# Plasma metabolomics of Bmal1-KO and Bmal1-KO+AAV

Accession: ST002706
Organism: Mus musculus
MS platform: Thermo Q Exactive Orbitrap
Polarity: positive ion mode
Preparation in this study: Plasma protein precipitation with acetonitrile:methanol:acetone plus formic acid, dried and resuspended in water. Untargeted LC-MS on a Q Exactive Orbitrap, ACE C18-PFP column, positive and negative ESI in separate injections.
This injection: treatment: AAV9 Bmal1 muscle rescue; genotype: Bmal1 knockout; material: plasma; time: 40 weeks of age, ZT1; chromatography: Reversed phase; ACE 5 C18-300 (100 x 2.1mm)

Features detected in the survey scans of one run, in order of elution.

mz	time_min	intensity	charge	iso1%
202.143	9.95	1.3e5	1	11
230.174	9.95	1.2e5	1	16
207.099	9.95	1.1e5	-	-
286.200	9.96	2.2e5	1	15
253.179	9.96	1.6e5	1	16
244.154	9.96	1.4e5	1	13
233.078	9.97	4.3e5	1	11
81.521	9.97	3.3e5	-	-
149.059	9.97	2.0e5	1	10
211.096	9.97	1.5e5	1	11
135.080	9.98	3.7e5	1	8
107.049	9.99	1.1e5	-	-
788.927	10.02	1.8e5	2	91
526.287	10.02	1.2e5	3	94
215.127	10.02	1.7e5	1	11
81.521	10.03	2.8e5	-	-
536.294	10.04	4.0e5	2	61
203.127	10.04	2.2e5	1	8
738.403	10.05	1.9e5	2	80
223.169	10.05	1.4e5	1	15
435.127	10.06	1.6e5	1	30
227.127	10.06	1.1e5	-	-
130.065	10.06	3.9e5	1	11
687.879	10.07	3.7e5	2	78
535.034	10.09	1.2e5	1	29
175.169	10.10	1.4e5	1	11
157.158	10.10	1.1e5	-	-
231.076	10.10	2.8e5	1	13
81.521	10.13	3.1e5	-	-
530.828	10.13	1.2e5	2	54
200.200	10.13	1.1e5	1	15
81.521	10.14	3.2e5	-	-
293.076	10.15	2.1e5	1	14
183.101	10.18	3.2e5	1	11
141.127	10.18	2.1e5	-	-
201.111	10.18	1.4e5	-	-
143.064	10.18	2.2e5	-	-
279.157	10.18	2.1e5	1	23
199.132	10.18	2.5e5	-	-
124.047	10.19	1.7e5	-	-
118.065	10.19	2.2e5	-	-
563.258	10.19	1.5e5	1	34
147.044	10.20	1.1e6	1	11
162.031	10.20	9.9e5	2	14
607.222	10.20	8.0e5	1	35
248.052	10.20	6.3e5	1	11
585.240	10.20	5.3e5	1	36
152.560	10.20	3.2e5	2	25
327.190	10.20	3.1e5	1	17
107.049	10.20	3.0e5	1	6
91.054	10.20	2.4e5	-	-
245.043	10.20	2.3e5	2	22
208.059	10.20	1.6e5	-	-
150.522	10.20	1.2e5	-	-
201.055	10.20	1.1e5	-	-
153.026	10.20	6.7e5	2	16
162.054	10.20	4.4e5	1	13
121.065	10.20	3.3e5	1	7
151.544	10.20	2.6e5	2	21
223.049	10.20	2.2e5	2	30
212.164	10.20	1.3e5	-	-
326.096	10.20	2.9e5	1	15
629.204	10.20	1.9e5	1	33
230.174	10.20	1.3e5	-	-
310.200	10.21	3.7e5	1	18
140.036	10.21	1.4e5	-	-
173.539	10.21	9.1e5	2	18
164.069	10.21	1.7e5	-	-
216.195	10.22	1.3e5	-	-
155.106	10.23	6.0e5	-	-
151.111	10.23	2.1e5	1	11
185.153	10.23	2.0e5	1	13
265.081	10.23	5.9e5	1	14
221.091	10.23	4.0e5	1	11
169.122	10.23	3.3e5	1	12
203.081	10.23	3.0e5	1	14
209.114	10.23	2.8e5	-	-
213.148	10.23	1.7e5	1	14
247.070	10.23	1.6e5	1	13
183.101	10.23	1.3e5	-	-
187.132	10.24	3.9e5	1	11
123.117	10.24	1.8e5	1	9
81.521	10.24	3.4e5	-	-
88.076	10.24	3.3e5	-	-
202.143	10.25	6.0e5	1	11
139.111	10.25	3.9e5	-	-
156.138	10.25	1.5e5	-	-
157.122	10.25	5.4e5	1	10
99.513	10.25	1.9e5	-	-
192.047	10.27	1.7e5	1	12
195.137	10.30	7.0e5	1	14
81.521	10.30	3.2e5	-	-
135.117	10.30	2.8e5	1	10
255.064	10.31	1.2e5	1	20
197.117	10.35	1.1e5	1	13
81.521	10.37	3.0e5	-	-
213.146	10.40	2.4e5	1	12
82.538	10.40	6.0e5	-	-
191.164	10.40	3.1e5	1	11
100.011	10.40	1.2e5	-	-
